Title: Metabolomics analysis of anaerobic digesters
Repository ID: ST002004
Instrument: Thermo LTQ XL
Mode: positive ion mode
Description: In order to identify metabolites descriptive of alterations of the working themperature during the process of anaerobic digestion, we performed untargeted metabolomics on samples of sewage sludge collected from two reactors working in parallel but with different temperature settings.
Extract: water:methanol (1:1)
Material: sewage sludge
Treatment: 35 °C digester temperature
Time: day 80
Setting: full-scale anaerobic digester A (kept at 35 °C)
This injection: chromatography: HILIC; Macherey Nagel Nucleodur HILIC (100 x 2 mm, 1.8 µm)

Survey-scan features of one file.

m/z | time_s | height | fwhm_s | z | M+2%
60.044 | 3 | 3.3e5 | 8 | - | -
88.075 | 9 | 3.5e5 | 6 | - | -
88.075 | 10 | 3.6e5 | 4 | - | -
286.109 | 10 | 1.4e4 | 20 | - | -
112.895 | 11 | 1.3e4 | 15 | - | -
88.075 | 14 | 3.5e5 | 5 | - | -
74.096 | 17 | 5.8e4 | 15 | - | -
133.027 | 19 | 1.6e4 | 4 | - | -
59.060 | 20 | 2.6e5 | 10 | 1 | -
165.113 | 20 | 7.4e3 | 16 | - | -
60.044 | 21 | 3.5e5 | 10 | - | -
144.981 | 21 | 7.1e4 | 7 | - | -
146.980 | 21 | 2.4e4 | 8 | - | -
105.042 | 21 | 1.4e4 | 15 | - | -
152.959 | 21 | 1.1e4 | 9 | - | -
104.992 | 21 | 9.5e3 | 15 | - | -
277.960 | 22 | 3.3e4 | 27 | - | -
281.863 | 22 | 7.3e3 | 6 | - | -
262.929 | 23 | 1.5e4 | 15 | - | -
336.310 | 23 | 9.0e3 | 9 | - | -
269.102 | 23 | 8.0e3 | 13 | - | -
358.240 | 24 | 1.2e5 | 6 | 1 | -
365.154 | 24 | 1.1e4 | 5 | - | -
268.103 | 25 | 1.9e5 | 13 | 1 | -
316.194 | 25 | 1.1e5 | 6 | 1 | -
60.044 | 26 | 3.1e5 | 7 | - | -
101.071 | 26 | 1.5e4 | 3 | - | -
351.139 | 26 | 1.2e4 | 11 | - | -
342.209 | 26 | 7.5e3 | 5 | - | -
60.044 | 29 | 3.2e5 | 4 | - | -
468.388 | 30 | 1.2e4 | 8 | - | -
294.209 | 30 | 1.2e4 | 7 | - | -
59.060 | 31 | 2.1e5 | 12 | - | -
260.933 | 31 | 8.9e4 | 20 | - | -
427.377 | 32 | 7.7e4 | 5 | 1 | -
444.403 | 32 | 7.6e3 | 5 | - | -
536.436 | 33 | 2.0e4 | 8 | 1 | -
310.240 | 33 | 1.5e4 | 8 | - | -
180.976 | 33 | 1.4e4 | 14 | - | -
324.256 | 33 | 1.4e4 | 6 | - | -
512.414 | 33 | 1.3e4 | 6 | - | -
111.066 | 33 | 9.6e3 | 24 | - | -
270.279 | 34 | 9.2e4 | 5 | 1 | -
254.154 | 34 | 9.7e3 | 9 | - | -
296.225 | 35 | 1.3e4 | 7 | - | -
375.346 | 35 | 8.3e3 | 5 | - | -
333.299 | 36 | 1.6e5 | 5 | 1 | -
372.274 | 36 | 4.5e4 | 5 | 1 | -
242.143 | 36 | 2.7e4 | 4 | - | -
347.315 | 36 | 1.7e4 | 7 | - | -
361.331 | 36 | 1.7e4 | 5 | - | -
133.027 | 36 | 1.6e4 | 7 | - | -
480.242 | 36 | 9.9e3 | 4 | - | -
275.258 | 36 | 9.1e3 | 5 | - | -
556.441 | 36 | 8.7e3 | 7 | - | -
295.226 | 36 | 7.5e3 | 9 | - | -
60.044 | 37 | 3.1e5 | 3 | - | -
308.170 | 37 | 4.8e4 | 4 | - | -
408.368 | 37 | 3.4e4 | 8 | 1 | -
391.341 | 37 | 3.0e4 | 7 | 1 | -
291.143 | 37 | 2.7e4 | 5 | - | -
364.342 | 37 | 2.2e4 | 7 | - | -
422.383 | 37 | 1.9e4 | 6 | 1 | -
394.206 | 37 | 1.9e4 | 4 | - | -
228.961 | 37 | 1.8e4 | 13 | - | -
286.119 | 37 | 1.4e4 | 7 | - | -
405.357 | 37 | 1.4e4 | 5 | - | -
393.285 | 37 | 1.4e4 | 5 | - | -
377.180 | 37 | 1.3e4 | 5 | - | -
267.171 | 37 | 1.2e4 | 9 | - | -
245.988 | 37 | 1.1e4 | 8 | - | -
378.358 | 37 | 1.0e4 | 8 | - | -
315.195 | 37 | 8.7e3 | 6 | - | -
355.281 | 37 | 8.1e3 | 7 | - | -
88.075 | 38 | 2.6e5 | 14 | - | -
59.060 | 38 | 2.1e5 | 6 | - | -
350.326 | 38 | 5.0e4 | 7 | 1 | -
319.284 | 38 | 2.7e4 | 6 | - | -
480.424 | 38 | 1.9e4 | 5 | 1 | -
227.127 | 38 | 1.1e4 | 13 | - | -
432.237 | 39 | 3.2e5 | 5 | 1 | -
60.044 | 39 | 3.1e5 | 10 | - | -
466.409 | 39 | 3.6e4 | 6 | 1 | -
336.310 | 39 | 3.4e4 | 6 | - | -
473.264 | 39 | 2.4e4 | 4 | - | -
151.096 | 39 | 2.3e4 | 8 | - | -
249.205 | 39 | 1.7e4 | 5 | - | -
538.466 | 39 | 1.7e4 | 6 | - | -
149.022 | 39 | 1.3e4 | 21 | - | -
308.279 | 39 | 9.3e3 | 6 | - | -
415.211 | 40 | 2.8e5 | 6 | 1 | 3
357.311 | 40 | 5.5e4 | 5 | - | -
524.450 | 40 | 2.3e4 | 7 | 1 | -
377.326 | 40 | 2.2e4 | 6 | - | -
369.169 | 40 | 1.6e4 | 4 | - | -
293.105 | 40 | 1.5e4 | 5 | - | -
276.180 | 40 | 1.4e4 | 7 | - | -
291.216 | 40 | 1.2e4 | 4 | - | -
105.069 | 40 | 1.2e4 | 4 | - | -
233.174 | 40 | 1.2e4 | 5 | - | -
166.974 | 40 | 1.0e4 | 21 | - | -
453.166 | 40 | 1.0e4 | 6 | - | -
291.253 | 40 | 1.0e4 | 8 | - | -
118.086 | 40 | 8.9e3 | 17 | - | -
297.224 | 40 | 7.6e3 | 8 | - | -
445.233 | 41 | 5.1e4 | 5 | 1 | -
425.135 | 41 | 3.3e4 | 6 | 1 | -
394.352 | 41 | 3.2e4 | 6 | 1 | -
474.247 | 41 | 2.8e4 | 5 | 1 | -
366.285 | 41 | 1.9e4 | 4 | - | -
596.508 | 41 | 1.8e4 | 6 | - | -
582.493 | 41 | 1.8e4 | 6 | 1 | -
235.153 | 41 | 1.6e4 | 5 | - | -
216.159 | 41 | 1.5e4 | 5 | - | -
351.248 | 41 | 1.4e4 | 5 | - | -
281.101 | 41 | 1.3e4 | 4 | - | -
111.066 | 41 | 1.3e4 | 10 | - | -
368.264 | 41 | 1.2e4 | 5 | - | -
334.222 | 41 | 1.2e4 | 4 | - | -
322.222 | 41 | 9.1e3 | 8 | - | -
267.122 | 41 | 7.9e3 | 5 | - | -
380.337 | 42 | 4.0e4 | 6 | 1 | -
363.310 | 42 | 3.1e4 | 4 | - | -
654.552 | 42 | 1.3e4 | 5 | - | -
712.592 | 42 | 1.2e4 | 5 | - | -
426.306 | 42 | 1.1e4 | 7 | - | -
264.180 | 42 | 7.4e3 | 6 | - | -
60.044 | 43 | 3.4e5 | 5 | - | -
59.060 | 43 | 2.0e5 | 4 | - | -
258.242 | 43 | 1.9e5 | 5 | 1 | -
228.195 | 43 | 5.8e4 | 5 | 1 | -
214.180 | 43 | 2.3e4 | 5 | - | -
424.326 | 43 | 2.0e4 | 5 | - | -
584.559 | 43 | 1.4e4 | 5 | - | -
278.117 | 43 | 1.1e4 | 3 | - | -
352.305 | 43 | 9.9e3 | 5 | - | -
467.333 | 43 | 9.5e3 | 4 | - | -
459.350 | 43 | 8.8e3 | 7 | - | -
453.397 | 43 | 8.4e3 | 11 | - | -
253.162 | 43 | 8.2e3 | 7 | - | -
317.247 | 43 | 7.6e3 | 9 | - | -
237.102 | 43 | 2.0e4 | 3 | - | -
221.174 | 43 | 1.8e4 | 5 | - | -
482.368 | 43 | 1.7e4 | 5 | - | -
640.536 | 43 | 1.1e4 | 5 | - | -
525.372 | 43 | 9.9e3 | 5 | - | -
207.159 | 44 | 1.3e5 | 5 | 1 | -
243.170 | 44 | 5.1e4 | 4 | - | -
224.185 | 44 | 3.0e4 | 5 | - | -
225.148 | 44 | 8.0e3 | 10 | - | -
211.132 | 44 | 7.4e3 | 12 | - | -
292.905 | 44 | 7.4e3 | 13 | - | -
249.169 | 45 | 5.0e4 | 5 | - | -
244.227 | 45 | 3.7e4 | 4 | - | -
438.378 | 45 | 3.5e4 | 5 | - | -
191.127 | 45 | 2.9e4 | 3 | - | -
510.435 | 45 | 2.7e4 | 6 | 1 | -
452.394 | 45 | 2.3e4 | 10 | - | -
266.196 | 45 | 2.3e4 | 5 | - | -
271.151 | 45 | 1.9e4 | 5 | - | -
568.477 | 45 | 1.8e4 | 5 | - | -
626.520 | 45 | 1.0e4 | 5 | - | -
349.294 | 45 | 7.5e3 | 5 | - | -
144.982 | 46 | 1.7e5 | 5 | - | -
324.238 | 46 | 8.9e4 | 5 | 1 | -
382.280 | 46 | 8.4e4 | 5 | 1 | -
231.159 | 46 | 6.6e4 | 6 | - | -
424.362 | 46 | 6.2e4 | 4 | 1 | -
146.980 | 46 | 5.1e4 | 6 | - | -
159.043 | 46 | 4.2e4 | 8 | - | -
286.237 | 46 | 3.4e4 | 4 | - | -
115.075 | 46 | 2.8e4 | 5 | - | -
656.493 | 46 | 2.2e4 | 5 | 1 | -
714.535 | 46 | 1.6e4 | 4 | - | -
329.193 | 46 | 1.6e4 | 5 | - | -
227.164 | 46 | 1.2e4 | 4 | - | -
345.167 | 46 | 1.0e4 | 5 | - | -
288.253 | 47 | 1.3e5 | 3 | - | -
502.373 | 47 | 6.5e4 | 4 | 1 | -
440.321 | 47 | 6.2e4 | 5 | 1 | -
498.363 | 47 | 5.5e4 | 7 | 1 | -
540.410 | 47 | 3.5e4 | 8 | - | -
598.451 | 47 | 3.5e4 | 5 | - | -
554.462 | 47 | 2.0e4 | 4 | - | -
142.016 | 47 | 1.8e4 | 14 | - | -
193.143 | 48 | 2.5e5 | 4 | - | -
500.379 | 48 | 2.0e5 | 3 | - | -
526.430 | 48 | 6.3e4 | 3 | 1 | -
273.167 | 48 | 5.3e4 | 4 | - | -
482.404 | 48 | 5.1e4 | 3 | - | -
287.116 | 49 | 8.0e4 | 15 | - | -
324.069 | 49 | 5.3e4 | 6 | - | -
512.414 | 49 | 5.1e4 | 4 | - | -
389.250 | 49 | 5.1e4 | 4 | - | -
331.209 | 49 | 5.0e4 | 5 | - | -
297.242 | 49 | 3.7e4 | 6 | - | -
702.517 | 49 | 3.4e4 | 4 | - | -
295.211 | 49 | 3.2e4 | 8 | - | -
458.332 | 49 | 3.2e4 | 3 | - | -
731.537 | 49 | 2.8e4 | 3 | - | -
